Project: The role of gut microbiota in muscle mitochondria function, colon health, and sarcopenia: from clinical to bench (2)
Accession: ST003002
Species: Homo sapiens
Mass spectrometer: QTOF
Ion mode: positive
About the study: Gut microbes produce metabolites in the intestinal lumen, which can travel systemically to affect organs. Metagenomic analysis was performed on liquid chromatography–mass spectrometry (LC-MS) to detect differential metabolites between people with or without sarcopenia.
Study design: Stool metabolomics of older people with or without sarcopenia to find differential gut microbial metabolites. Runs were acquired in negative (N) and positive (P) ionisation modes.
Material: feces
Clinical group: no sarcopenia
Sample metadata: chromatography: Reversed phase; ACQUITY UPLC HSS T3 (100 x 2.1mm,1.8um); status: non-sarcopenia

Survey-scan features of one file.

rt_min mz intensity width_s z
4.84 311.146 1.4e3 3 -
4.88 256.964 1.5e3 95 -
4.93 333.181 1.3e4 3 1
4.93 387.189 5.7e3 3 1
4.93 355.163 1.8e3 3 -
4.93 336.253 1.7e3 6 1
4.93 210.112 1.7e3 3 -
4.95 255.066 5.2e4 3 1
5.01 257.081 3.7e3 3 1
5.02 193.122 1.5e3 16 -
5.03 621.327 7.3e3 6 1
5.14 307.096 7.5e4 3 1
5.14 329.078 4.2e3 3 1
5.14 243.133 2.8e3 3 -
5.14 306.092 2.0e3 3 -
5.14 162.032 1.6e3 3 -
5.15 426.176 2.5e3 3 1
5.33 246.243 1.2e4 3 1
5.33 411.271 2.8e3 3 1
5.41 290.269 2.6e3 3 1
5.44 290.196 1.4e3 16 -
5.45 195.138 6.5e3 15 1
5.47 295.152 4.5e3 13 -
5.48 357.170 3.8e3 3 1
5.48 397.162 2.1e3 3 1
5.48 392.206 1.9e3 3 1
5.48 137.060 1.3e3 3 -
5.51 375.107 2.3e3 3 1
5.52 274.144 6.9e3 3 1
5.60 351.214 1.3e3 11 -
5.64 128.027 2.7e3 4 -
5.64 369.224 1.4e3 3 -
5.67 427.266 2.3e3 6 -
5.69 398.342 4.9e3 3 1
5.70 271.060 6.1e3 4 1
5.80 266.173 4.8e3 3 -
5.80 226.181 4.7e3 3 1
5.80 244.191 3.2e3 3 1
5.85 301.071 2.9e3 4 1
5.85 451.266 1.6e3 4 1
5.88 353.230 1.1e4 5 1
5.88 348.274 5.7e3 6 1
5.89 295.227 2.1e3 8 1
5.90 195.138 1.8e3 4 -
5.91 213.149 1.7e3 4 -
6.06 274.144 5.3e3 3 1
6.08 359.112 5.1e3 3 1
6.11 453.282 7.1e3 4 1
6.11 448.326 2.6e3 4 1
6.22 87.045 4.0e4 5 1
6.22 243.099 1.3e3 5 -
6.23 227.126 6.2e4 5 1
6.23 205.143 1.2e4 5 1
6.23 303.112 1.4e3 4 -
6.24 389.123 9.7e3 3 1
6.24 411.104 1.6e3 3 -
6.29 274.275 1.0e5 3 1
6.33 269.081 2.5e3 3 1
6.36 318.301 3.0e4 3 1
6.41 362.326 3.4e3 4 1
6.45 589.301 1.7e3 5 1
6.60 313.237 2.4e3 11 1
6.61 353.229 3.3e3 13 1
6.63 228.196 1.0e4 7 1
6.64 250.178 5.4e3 7 -
6.69 451.266 2.3e3 4 -
6.81 395.276 1.4e3 7 1
6.86 292.235 3.3e4 3 1
6.87 393.261 2.0e3 7 1
6.88 291.229 1.3e3 3 -
6.90 426.321 6.4e3 3 1
6.90 817.580 5.7e3 2 1
6.90 839.562 1.3e3 3 1
6.90 359.183 4.4e3 3 1
6.91 319.191 1.0e4 3 1
7.01 317.247 3.8e3 8 1
7.09 393.261 8.0e3 4 1
7.15 411.272 1.9e3 5 -
7.16 409.255 1.4e3 4 1
7.21 302.306 3.0e4 3 1
7.23 391.284 1.4e3 3 -
7.25 217.159 1.5e3 4 -
7.26 346.332 7.4e3 3 1
7.29 335.219 1.4e3 4 -
7.35 415.211 3.5e3 3 1
7.36 404.301 2.3e3 4 1
7.38 409.256 7.2e3 5 1
7.38 317.247 2.1e3 6 1
7.39 333.242 1.3e3 4 -
7.52 433.255 2.4e3 7 1
7.54 300.290 2.3e3 3 1
7.55 357.279 1.5e3 3 1
7.58 393.287 9.8e4 3 1
7.58 376.260 3.6e4 3 1
7.58 398.242 3.3e4 3 1
7.58 773.492 6.7e3 3 1
7.58 414.215 1.7e3 3 -
7.62 433.256 6.0e3 3 1
7.62 315.232 2.2e3 4 1
7.65 391.285 3.1e4 3 1
7.65 803.543 2.9e4 2 1
7.65 413.266 1.0e4 3 1
7.65 798.587 5.4e3 2 1
7.65 373.274 4.4e3 3 1
7.65 355.263 1.9e3 3 1
7.65 888.518 1.5e3 2 1
7.73 415.213 1.1e5 3 1
7.73 432.239 6.9e4 3 1
7.73 437.194 3.2e4 3 1
7.73 453.167 6.4e3 3 1
7.73 119.085 6.2e3 3 1
7.73 281.138 2.5e3 3 1
7.73 851.395 2.1e3 2 1
7.73 135.080 2.0e3 4 -
7.74 337.235 2.4e3 4 1
7.78 449.251 1.6e3 3 1
7.79 428.300 1.7e3 8 1
7.81 335.258 1.3e3 4 -
7.83 337.235 2.0e3 4 1
7.87 315.231 1.5e3 13 1
7.88 433.256 4.7e3 3 1
7.88 379.282 1.8e3 4 1
7.91 391.245 2.6e3 4 1
7.94 449.251 6.5e3 6 1
7.94 317.247 5.1e3 8 1
7.94 444.295 2.8e3 5 1
7.94 395.278 2.4e3 11 1
7.95 415.211 4.6e3 3 1
7.95 437.193 1.7e3 4 1
7.99 440.277 2.3e3 4 1
8.00 453.282 1.7e3 4 1
8.01 435.272 2.7e4 5 1
8.01 430.316 1.3e4 5 1
8.07 451.266 7.2e3 3 1
8.07 446.311 5.5e3 3 1
8.07 185.115 1.5e3 102 -
8.09 415.211 2.9e3 4 1
8.09 437.193 1.5e3 3 1
8.12 377.266 8.3e3 4 1
8.13 319.263 2.7e3 4 1
8.13 301.252 2.3e3 4 1
8.15 440.277 5.4e3 3 1
8.15 462.258 1.5e3 3 -
8.18 330.337 2.1e4 4 1
8.19 235.170 2.1e3 12 -
8.21 374.363 6.9e3 4 1
8.25 451.267 5.3e4 3 1
8.25 446.312 4.9e4 3 1
8.25 467.240 3.0e3 4 1
8.25 431.240 2.3e3 2 1
8.25 211.133 1.8e3 3 -
8.25 233.154 1.6e3 3 -
8.26 195.138 2.3e3 3 -
8.27 377.267 1.3e3 3 1
8.27 892.550 1.4e3 2 1
8.29 767.580 2.4e3 4 1
8.30 785.594 2.4e5 4 1
8.30 807.576 2.3e5 3 1
8.30 357.279 3.1e4 4 1
8.30 431.255 7.4e3 3 1
8.30 415.282 6.9e3 4 1
8.30 823.545 6.2e3 3 1
8.33 805.557 3.8e3 2 1
8.34 413.266 6.7e3 3 1
8.34 429.240 1.6e3 3 1
8.35 408.311 6.2e3 3 1
8.35 852.624 2.1e3 2 1
8.36 438.351 3.8e3 3 -
8.36 419.335 2.9e3 4 -
8.36 460.333 1.9e3 3 1
8.36 439.356 1.9e3 3 1
8.37 420.341 8.0e3 3 1
8.37 875.693 2.4e3 3 -
8.37 876.698 2.3e3 3 1
8.37 393.261 3.9e3 8 1
8.39 333.242 1.4e3 6 -
8.40 317.247 5.2e3 5 1
8.41 375.251 5.2e3 5 1
8.41 468.368 1.7e3 3 1
8.43 451.266 4.9e3 4 1
8.43 446.311 3.7e3 4 1
8.44 98.975 6.7e3 42 -
8.45 87.045 1.9e3 70 -
8.46 431.240 2.2e3 8 1
8.46 140.002 1.4e3 46 -
8.47 393.261 3.3e3 4 -
8.49 468.368 3.4e3 3 1
8.51 375.251 3.6e3 4 -
8.51 531.328 1.4e3 3 1
8.55 297.242 1.3e3 26 -
8.59 433.256 1.4e4 3 -
8.59 333.242 5.6e3 3 1
8.62 375.251 7.0e3 3 1
8.62 317.247 4.7e3 4 1
8.63 457.368 3.2e3 3 1
8.64 223.170 1.8e4 3 1
8.67 433.256 1.5e4 3 1
8.67 428.300 2.9e3 3 1
8.69 454.293 5.1e3 4 1
8.69 476.274 1.5e3 4 1
